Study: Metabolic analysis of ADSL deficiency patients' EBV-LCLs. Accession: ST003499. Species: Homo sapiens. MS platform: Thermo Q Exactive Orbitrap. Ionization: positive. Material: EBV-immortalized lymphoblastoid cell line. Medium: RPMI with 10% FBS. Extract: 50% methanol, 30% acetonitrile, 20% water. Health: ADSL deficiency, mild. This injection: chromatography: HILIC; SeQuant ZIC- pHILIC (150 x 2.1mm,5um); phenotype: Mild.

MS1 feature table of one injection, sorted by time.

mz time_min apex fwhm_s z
370.295 1.42 2.7e5 17 -
78.173 1.42 2.4e5 14 -
285.133 1.44 7.3e5 13 -
255.159 1.44 4.7e5 13 -
272.185 1.44 4.5e5 8 -
184.073 1.44 4.5e5 18 -
323.185 1.44 3.4e5 9 -
308.279 1.44 3.0e5 6 -
346.222 1.44 2.7e5 6 -
570.457 1.44 2.7e5 14 -
294.155 1.44 2.4e5 8 -
432.238 1.44 2.3e5 10 -
267.195 1.44 2.1e5 8 -
269.211 1.44 2.0e5 8 -
318.191 1.46 8.7e5 10 -
316.212 1.46 7.9e5 11 -
387.180 1.46 6.9e5 11 -
562.343 1.46 6.5e5 14 2
628.382 1.46 6.3e5 13 2
606.371 1.46 6.2e5 10 2
277.128 1.46 6.2e5 8 -
689.558 1.46 6.1e5 15 -
540.330 1.46 5.9e5 16 2
334.186 1.46 5.1e5 13 -
376.234 1.46 4.8e5 6 -
253.180 1.46 4.2e5 10 -
239.128 1.46 4.2e5 10 -
508.376 1.46 4.2e5 15 -
300.180 1.46 4.0e5 13 -
195.138 1.46 4.0e5 13 -
358.222 1.46 3.9e5 10 -
378.213 1.46 3.9e5 13 -
239.164 1.46 3.8e5 13 -
198.185 1.46 3.5e5 10 -
672.409 1.46 3.3e5 13 2
364.232 1.46 3.1e5 13 -
392.228 1.46 3.1e5 10 -
123.117 1.46 2.9e5 11 -
237.148 1.46 2.8e5 10 -
428.300 1.46 2.7e5 10 -
213.148 1.46 2.6e5 10 -
258.170 1.46 2.3e5 18 -
223.169 1.46 2.1e5 6 -
163.075 1.46 2.0e5 8 -
394.243 1.46 2.0e5 9 -
267.123 1.48 7.4e5 11 -
564.358 1.48 5.8e5 10 -
192.138 1.48 5.5e5 9 -
584.356 1.48 5.3e5 13 2
181.122 1.48 4.7e5 15 -
357.088 1.48 4.5e5 8 -
101.060 1.48 4.3e5 11 -
225.148 1.48 4.3e5 10 -
496.304 1.48 3.9e5 14 -
332.207 1.48 3.8e5 11 -
316.175 1.48 3.6e5 14 -
288.289 1.48 3.6e5 14 -
380.228 1.48 3.5e5 6 -
650.896 1.48 3.2e5 11 -
288.180 1.48 3.2e5 13 -
304.212 1.48 3.2e5 10 -
302.160 1.48 2.7e5 10 -
438.298 1.48 2.6e5 8 -
193.122 1.48 2.5e5 9 -
158.154 1.48 2.5e5 68 -
107.085 1.48 2.4e5 11 -
269.138 1.48 2.1e5 11 -
274.165 1.50 6.5e5 9 -
518.318 1.50 5.0e5 10 -
482.324 1.50 4.4e5 15 -
272.149 1.50 4.4e5 15 -
219.174 1.50 3.8e5 308 -
608.385 1.50 3.7e5 8 -
267.159 1.50 3.7e5 13 -
214.180 1.50 3.5e5 9 -
139.112 1.50 3.1e5 16 -
436.355 1.50 2.8e5 10 -
241.143 1.50 2.7e5 13 -
253.143 1.50 2.5e5 10 -
99.044 1.50 2.0e5 10 -
520.332 1.53 7.1e5 9 -
325.248 1.53 6.5e5 9 -
209.153 1.53 5.1e5 15 -
224.185 1.53 4.7e5 9 -
480.344 1.53 4.2e5 11 -
442.327 1.53 4.1e5 8 -
400.342 1.53 3.9e5 9 -
320.206 1.53 3.7e5 10 -
111.080 1.53 3.3e5 14 -
399.358 1.53 3.2e5 6 -
560.327 1.53 3.1e5 5 -
251.164 1.53 2.7e5 9 -
306.191 1.53 2.5e5 14 -
271.154 1.53 2.3e5 11 -
248.149 1.53 2.1e5 11 -
207.138 1.53 2.0e5 6 -
252.997 1.53 1.8e5 15 -
118.065 1.53 1.8e5 45 -
428.312 1.55 9.4e5 10 -
123.080 1.55 9.0e5 14 -
476.307 1.55 8.7e5 9 -
251.185 1.55 7.1e5 14 -
311.233 1.55 6.1e5 8 -
434.339 1.55 5.7e5 11 -
211.133 1.55 5.6e5 11 -
246.115 1.55 5.6e5 6 -
153.091 1.55 5.3e5 13 -
466.329 1.55 4.7e5 13 -
262.165 1.55 4.3e5 13 -
227.128 1.55 3.6e5 13 -
200.164 1.55 3.6e5 6 -
171.102 1.55 3.6e5 16 -
523.359 1.55 3.5e5 9 -
227.164 1.55 3.5e5 10 -
192.102 1.55 3.4e5 11 -
348.201 1.55 3.4e5 13 -
260.149 1.55 3.0e5 11 -
109.065 1.55 2.7e5 14 -
229.143 1.55 2.6e5 13 -
286.165 1.55 2.4e5 6 -
151.112 1.55 2.1e5 5 -
113.060 1.55 2.1e5 18 -
414.296 1.57 7.8e5 6 -
371.327 1.57 7.3e5 8 -
278.160 1.57 6.9e5 6 -
336.201 1.57 6.8e5 9 -
167.107 1.57 6.3e5 18 -
109.101 1.57 6.1e5 19 -
186.149 1.57 6.1e5 9 -
180.102 1.57 5.9e5 14 -
297.217 1.57 5.5e5 5 -
169.086 1.57 5.3e5 13 -
155.107 1.57 5.1e5 9 -
304.175 1.57 4.5e5 15 -
324.201 1.57 4.4e5 5 -
97.065 1.57 4.3e5 15 -
115.075 1.57 3.8e5 14 -
196.154 1.57 3.7e5 5 -
169.122 1.57 3.4e5 8 -
121.101 1.57 3.3e5 17 -
292.175 1.57 3.2e5 11 -
230.248 1.57 3.1e5 5 -
137.096 1.57 2.8e5 13 -
494.324 1.57 2.5e5 5 -
273.169 1.57 2.0e5 5 -
111.044 1.57 1.8e5 31 -
127.112 1.57 1.6e5 11 -
171.149 1.59 6.4e5 173 -
400.280 1.59 6.0e5 6 -
165.091 1.59 3.1e5 15 -
179.107 1.59 2.6e5 19 -
214.143 1.59 2.3e5 6 -
173.117 1.59 2.2e5 10 -
183.101 1.61 9.4e5 9 -
193.143 1.61 9.0e5 8 -
122.096 1.61 6.6e5 13 -
283.175 1.61 5.4e5 8 -
197.117 1.61 4.4e5 14 -
256.165 1.61 3.6e5 15 -
230.175 1.61 3.3e5 15 -
149.096 1.61 1.7e5 8 -
229.154 1.63 9.8e5 5 -
416.212 1.63 9.7e5 4 -
228.123 1.63 7.5e5 5 -
234.133 1.63 5.1e5 44 -
261.121 1.63 4.8e5 9 -
158.117 1.63 4.7e5 6 -
184.133 1.63 4.3e5 11 -
218.139 1.63 4.3e5 8 -
314.181 1.63 4.3e5 6 -
200.128 1.63 4.2e5 6 -
313.176 1.63 4.2e5 10 -
198.112 1.63 4.1e5 8 -
216.159 1.63 4.0e5 9 -
142.123 1.63 3.8e5 5 -
139.075 1.63 3.4e5 17 -
185.117 1.63 3.3e5 15 -
141.091 1.63 3.1e5 16 -
126.091 1.63 2.7e5 21 -
125.096 1.63 2.7e5 14 -
276.144 1.63 2.7e5 10 -
225.112 1.63 2.6e5 10 -
199.096 1.63 2.3e5 9 -
140.107 1.63 2.1e5 8 -
243.123 1.63 2.1e5 8 -
258.134 1.63 2.1e5 6 -
214.107 1.63 2.0e5 9 -
225.123 1.63 1.9e5 8 -
196.112 1.63 1.8e5 10 -
231.124 1.65 9.4e5 9 -
152.071 1.65 7.4e5 6 -
225.135 1.65 6.2e5 6 -
328.160 1.65 6.1e5 5 -
216.123 1.65 4.0e5 13 -
156.102 1.65 3.8e5 9 -
160.097 1.65 3.2e5 27 -
212.128 1.65 2.9e5 15 -
246.133 1.65 2.8e5 10 -
174.112 1.65 2.8e5 8 -
242.138 1.65 2.6e5 5 -
